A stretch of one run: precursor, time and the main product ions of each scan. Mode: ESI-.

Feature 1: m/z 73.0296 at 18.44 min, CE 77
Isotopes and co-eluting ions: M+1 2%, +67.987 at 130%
68.6075 ... 5
73.0296 ... 100

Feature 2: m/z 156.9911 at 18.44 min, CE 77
59.0139 ... 100
77.9691 ... 15
114.8751 ... 16
150.8559 ... 16

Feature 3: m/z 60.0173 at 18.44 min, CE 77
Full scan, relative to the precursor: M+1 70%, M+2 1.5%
59.9855 ... 1
60.0173 ... 100

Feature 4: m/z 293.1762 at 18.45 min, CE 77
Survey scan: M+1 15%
71.0140 ... 6
96.9609 ... 5
192.1163 ... 9
220.1470 ... 56
221.1548 ... 100
236.1055 ... 61
274.8806 ... 10

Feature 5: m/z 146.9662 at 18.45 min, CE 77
41.6459 ... 4
61.9885 ... 100
64.6567 ... 4
79.7701 ... 4
81.3361 ... 3
112.5952 ... 4
115.7660 ... 5
123.7081 ... 4

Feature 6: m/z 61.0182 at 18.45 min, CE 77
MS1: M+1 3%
60.9934 ... 1
61.0182 ... 100

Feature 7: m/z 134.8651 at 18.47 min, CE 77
99.9261 ... 16
99.9341 ... 3
123.8698 ... 4
134.8657 ... 100

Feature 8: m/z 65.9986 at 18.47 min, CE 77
41.5786 ... 7
57.4556 ... 6
65.9987 ... 100

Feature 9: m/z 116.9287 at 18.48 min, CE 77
99.9260 ... 36
116.9288 ... 100

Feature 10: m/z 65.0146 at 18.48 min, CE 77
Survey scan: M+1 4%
60.0353 ... 1
65.0146 ... 100

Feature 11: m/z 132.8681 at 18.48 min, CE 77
65.0147 ... 9
71.0143 ... 4
91.0297 ... 4
99.0525 ... 3
103.0471 ... 4
115.0039 ... 12
132.8681 ... 100

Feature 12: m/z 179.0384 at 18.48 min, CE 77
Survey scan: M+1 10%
61.4709 ... 80
62.4222 ... 91
86.2725 ... 100
100.8659 ... 75
147.0888 ... 82

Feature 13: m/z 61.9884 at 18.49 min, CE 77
45.9935 ... 6
61.9885 ... 100

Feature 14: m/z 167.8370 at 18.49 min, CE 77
46.8864 ... 3
64.4128 ... 3
132.8682 ... 100
161.2885 ... 3
167.8373 ... 16

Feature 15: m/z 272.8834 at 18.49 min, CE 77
99.9258 ... 40
116.9288 ... 100
249.1314 ... 4
254.8751 ... 5
272.8851 ... 10

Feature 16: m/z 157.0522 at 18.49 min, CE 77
59.0140 ... 100
60.0756 ... 20
65.0149 ... 28
130.0409 ... 29
157.0527 ... 45

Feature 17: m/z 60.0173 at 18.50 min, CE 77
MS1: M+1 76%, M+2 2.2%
59.9854 ... 1
60.0173 ... 100

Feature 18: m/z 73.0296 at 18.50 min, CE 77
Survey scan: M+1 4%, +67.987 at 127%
59.0928 ... 4
73.0296 ... 100

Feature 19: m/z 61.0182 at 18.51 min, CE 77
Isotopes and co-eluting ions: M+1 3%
60.9932 ... 1
61.0182 ... 100

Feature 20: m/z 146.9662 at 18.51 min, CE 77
44.4694 ... 4
61.9885 ... 100
76.8237 ... 5
86.1389 ... 5
88.4125 ... 4
104.9458 ... 4

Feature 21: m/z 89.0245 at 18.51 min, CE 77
43.0190 ... 34
49.0375 ... 15
89.0244 ... 100

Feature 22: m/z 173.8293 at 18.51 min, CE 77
51.7724 ... 24
70.2210 ... 22
94.1297 ... 21
136.8634 ... 100
155.9472 ... 79

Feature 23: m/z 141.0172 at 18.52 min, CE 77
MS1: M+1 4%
41.4961 ... 2
47.7512 ... 2
53.0958 ... 2
58.5749 ... 2
59.0140 ... 100
79.0876 ... 2
84.6498 ... 3
88.7177 ... 2
92.6885 ... 2
114.7653 ... 2

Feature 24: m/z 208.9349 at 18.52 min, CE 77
51.4646 ... 100
78.1506 ... 92
121.2948 ... 98
180.2402 ... 98

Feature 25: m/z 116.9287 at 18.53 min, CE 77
65.0140 ... 1
81.8909 ... 1
99.9260 ... 35
116.9288 ... 100

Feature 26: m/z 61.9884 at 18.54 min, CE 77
45.9936 ... 7
61.9885 ... 100

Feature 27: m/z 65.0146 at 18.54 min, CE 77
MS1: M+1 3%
64.0068 ... 3
65.0147 ... 100

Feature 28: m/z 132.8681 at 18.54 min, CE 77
65.0148 ... 8
71.0140 ... 6
115.0039 ... 6
132.8682 ... 100

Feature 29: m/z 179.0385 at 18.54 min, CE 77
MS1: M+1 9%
48.7480 ... 81
49.3588 ... 91
52.1937 ... 100
72.8444 ... 72
84.9578 ... 80
90.1317 ... 69
120.6365 ... 70
158.6342 ... 68
161.5110 ... 75

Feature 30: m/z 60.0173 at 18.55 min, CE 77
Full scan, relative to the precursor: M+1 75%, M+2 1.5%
59.9856 ... 1
60.0173 ... 100

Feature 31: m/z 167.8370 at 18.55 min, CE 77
56.8245 ... 3
57.0297 ... 2
65.3200 ... 3
69.5671 ... 2
92.7066 ... 3
96.5817 ... 3
132.8682 ... 100
167.8364 ... 14

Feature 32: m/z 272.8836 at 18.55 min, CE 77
99.9260 ... 42
116.9287 ... 100
135.9495 ... 4
145.8763 ... 4
184.0475 ... 4
223.8661 ... 4
248.7650 ... 4
270.0626 ... 4
272.8858 ... 8

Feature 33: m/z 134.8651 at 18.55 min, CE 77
93.4677 ... 3
99.9262 ... 16
134.8659 ... 100

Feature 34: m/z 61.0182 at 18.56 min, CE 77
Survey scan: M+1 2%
60.9933 ... 1
61.0182 ... 100

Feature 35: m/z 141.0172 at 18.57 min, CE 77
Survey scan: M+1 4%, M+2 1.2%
59.0140 ... 100

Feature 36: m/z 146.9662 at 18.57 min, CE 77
42.2904 ... 5
45.9935 ... 3
56.1513 ... 4
60.1336 ... 4
61.9885 ... 100
145.1836 ... 4

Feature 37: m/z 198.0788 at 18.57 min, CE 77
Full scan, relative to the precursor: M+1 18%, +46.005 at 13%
48.9383 ... 79
179.9855 ... 92
196.2214 ... 75
198.0801 ... 100

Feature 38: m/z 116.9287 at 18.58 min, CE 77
72.4438 ... 1
85.7626 ... 1
99.9260 ... 37
116.9288 ... 100

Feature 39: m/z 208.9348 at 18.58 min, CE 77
49.5870 ... 89
69.6089 ... 82
82.7452 ... 100
167.4276 ... 97

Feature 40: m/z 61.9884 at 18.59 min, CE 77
45.9935 ... 7
61.9885 ... 100

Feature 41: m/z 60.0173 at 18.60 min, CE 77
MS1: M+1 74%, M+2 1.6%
59.9854 ... 2
60.0173 ... 100

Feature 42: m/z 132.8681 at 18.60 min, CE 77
65.0149 ... 11
71.0141 ... 5
91.0304 ... 5
106.0413 ... 8
115.0034 ... 7
132.8681 ... 100

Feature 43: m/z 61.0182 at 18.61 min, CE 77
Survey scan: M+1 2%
60.9932 ... 1
61.0182 ... 100

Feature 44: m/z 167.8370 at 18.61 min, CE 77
47.9409 ... 3
52.9434 ... 3
132.8681 ... 100
167.8372 ... 14

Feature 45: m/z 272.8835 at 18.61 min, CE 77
64.8803 ... 4
72.5825 ... 4
99.9257 ... 23
116.9287 ... 100
120.5366 ... 5
126.4751 ... 4
154.4414 ... 4
272.8838 ... 7

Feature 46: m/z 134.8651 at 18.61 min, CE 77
40.0556 ... 4
99.9261 ... 16
134.8656 ... 100

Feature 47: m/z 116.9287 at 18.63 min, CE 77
46.0449 ... 1
52.0323 ... 1
99.9260 ... 36
116.9288 ... 100

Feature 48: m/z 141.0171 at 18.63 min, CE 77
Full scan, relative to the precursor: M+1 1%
59.0140 ... 100
59.9717 ... 2
122.1551 ... 2

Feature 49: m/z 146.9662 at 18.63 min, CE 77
45.9937 ... 6
61.9885 ... 100
65.0145 ... 4

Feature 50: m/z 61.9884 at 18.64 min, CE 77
45.9935 ... 7
61.9885 ... 100

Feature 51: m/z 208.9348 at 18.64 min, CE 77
51.6220 ... 90
59.8493 ... 89
60.7594 ... 94
61.0372 ... 100
62.4246 ... 90
64.9465 ... 81
73.5009 ... 83
73.5502 ... 92
105.5470 ... 93
153.4198 ... 92

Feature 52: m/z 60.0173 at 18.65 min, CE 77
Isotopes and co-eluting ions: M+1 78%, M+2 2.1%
59.9855 ... 3
60.0173 ... 100

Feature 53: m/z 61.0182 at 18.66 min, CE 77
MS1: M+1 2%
60.9933 ... 1
61.0182 ... 100

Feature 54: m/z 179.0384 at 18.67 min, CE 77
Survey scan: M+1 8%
49.2084 ... 83
62.0352 ... 80
75.9980 ... 89
90.6716 ... 100
93.6288 ... 73
95.7057 ... 78

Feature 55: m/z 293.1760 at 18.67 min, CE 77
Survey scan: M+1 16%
71.0140 ... 6
96.9605 ... 6
139.0704 ... 3
192.1171 ... 7
193.1581 ... 4
218.0928 ... 3
220.1470 ... 48
221.1549 ... 100
236.1059 ... 53
274.8807 ... 4

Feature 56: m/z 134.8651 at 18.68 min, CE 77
55.4792 ... 3
60.5102 ... 3
62.6631 ... 3
99.9258 ... 10
134.8658 ... 100

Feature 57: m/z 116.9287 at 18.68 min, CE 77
48.9946 ... 1
90.0095 ... 1
99.9260 ... 36
116.9288 ... 100

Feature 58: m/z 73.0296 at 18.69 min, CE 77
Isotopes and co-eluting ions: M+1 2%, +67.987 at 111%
73.0297 ... 100

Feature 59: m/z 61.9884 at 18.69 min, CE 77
45.9936 ... 6
61.9885 ... 100

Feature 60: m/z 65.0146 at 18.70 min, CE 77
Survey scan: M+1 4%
64.0067 ... 4
65.0146 ... 100

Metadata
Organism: Escherichia coli
MS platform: Thermo Orbitrap Exploris 240
Strain: clinical isolate
Time: 0 h
Treatment: untreated growth control
Material: bacterial cell pellet
Data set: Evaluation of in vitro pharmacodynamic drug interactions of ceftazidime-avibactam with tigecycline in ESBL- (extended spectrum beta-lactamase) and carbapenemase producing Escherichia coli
